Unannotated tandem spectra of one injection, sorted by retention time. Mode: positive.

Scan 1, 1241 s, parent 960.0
m/z	intensity
959.9	1000
837.7	487
103.1	453
180.8	427
285.1	393
104.6	342
626.7	308
887.3	282
720.7	273
739.4	273
134.0	265
154.0	265
528.3	256
921.7	248
932.6	248
858.5	239
652.1	222
822.2	222
958.0	222
531.4	214
899.3	197
789.9	179

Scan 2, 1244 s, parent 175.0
m/z	intensity
175.0	1000
139.0	376
143.0	361
157.0	355
134.0	336
116.0	278
134.9	269
171.0	257
123.0	205
172.9	187
108.0	183
142.0	183
152.9	183
154.5	183
173.0	183
135.0	180
114.5	177
109.3	168
144.0	168
140.0	165
151.5	165
106.5	162

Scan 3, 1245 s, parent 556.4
m/z	intensity
556.4	1000
144.1	695
554.3	661
554.3	610
322.8	551
553.3	542
538.4	525
379.5	500
500.1	483
520.4	466
388.4	441
372.8	424
510.9	424
523.3	398
145.1	390
111.1	381
227.2	373
386.3	356
444.0	339
173.1	331
419.9	331
473.3	331

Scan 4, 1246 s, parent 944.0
m/z	intensity
944.0	1000
802.2	364
894.6	354
911.6	327
713.0	309
869.1	300
672.7	264
822.2	245
855.6	236
911.7	236
775.6	191
915.4	173
422.5	146
642.7	146
755.9	146
270.1	55
597.0	55

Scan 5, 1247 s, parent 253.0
m/z	intensity
235.0	1000
216.9	415
198.9	400
253.0	289
235.9	281
218.5	237
241.4	233
212.9	226
240.0	222
196.9	215
200.9	215
237.0	215
192.9	204
56.5	200
137.0	200
153.1	189
218.9	189
240.5	182
231.9	178
221.9	174
230.9	174
203.9	170

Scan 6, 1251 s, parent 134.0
m/z	intensity
116.9	1000
134.0	725
125.0	688
125.4	457
107.0	449
98.0	413
117.0	275
110.0	246

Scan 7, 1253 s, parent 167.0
m/z	intensity
126.0	1000
143.0	654
145.5	605
125.0	389
112.0	352
117.5	352
134.0	346
135.0	346
98.0	340
114.5	340
146.0	333
144.0	327
125.1	315
138.2	309
141.1	309
127.0	296
134.9	296
156.0	290
117.0	284
131.5	278
148.0	278
59.8	241

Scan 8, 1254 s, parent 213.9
m/z	intensity
134.0	1000
156.5	578
134.5	569
135.0	569
173.9	569
150.0	560
182.9	560
198.1	550
192.0	495
193.0	477
203.0	477
181.0	468
116.0	459
143.0	459
99.0	449
102.0	449
165.0	449
169.0	449
193.9	449
158.0	440
175.0	440
173.5	431

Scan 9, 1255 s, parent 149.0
m/z	intensity
139.6	1000
117.0	507
124.0	413
143.0	413
131.0	398
107.5	363
135.5	363
130.5	333
146.6	333
147.0	326
99.0	297
134.1	297
134.0	283

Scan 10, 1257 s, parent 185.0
m/z	intensity
116.0	1000
134.0	831
143.0	617
107.0	476
125.0	427
98.0	355
125.5	286
147.5	246
134.9	238
151.6	234
116.9	230
144.0	230
151.1	230
164.0	230
171.0	218
145.5	210
132.1	206
134.5	198
142.0	198
165.0	198
154.0	194
147.1	190

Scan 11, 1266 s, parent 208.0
m/z	intensity
185.0	1000
194.0	478
116.0	463
139.0	412
121.0	390
187.5	375
169.9	360
200.0	360
70.9	338
174.0	331
180.9	331
203.1	323
157.0	316
158.0	309
147.0	294
149.0	294
131.0	287
144.0	279
180.5	279
191.9	279
175.9	272
145.8	265

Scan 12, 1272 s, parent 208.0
m/z	intensity
157.0	1000
145.0	559
185.0	551
195.5	551
104.0	543
139.0	496
167.0	465
186.0	449
193.5	433
150.1	425
167.0	425
77.2	417
193.0	417
114.0	409
161.0	409
197.4	409
208.2	409
124.0	394
167.9	386
179.0	386
135.1	378
167.0	378

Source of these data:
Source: Mus musculus
Acquired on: maXis
Sample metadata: material: intestine
Dataset: Autism MIA mouse model 20140808
MassIVE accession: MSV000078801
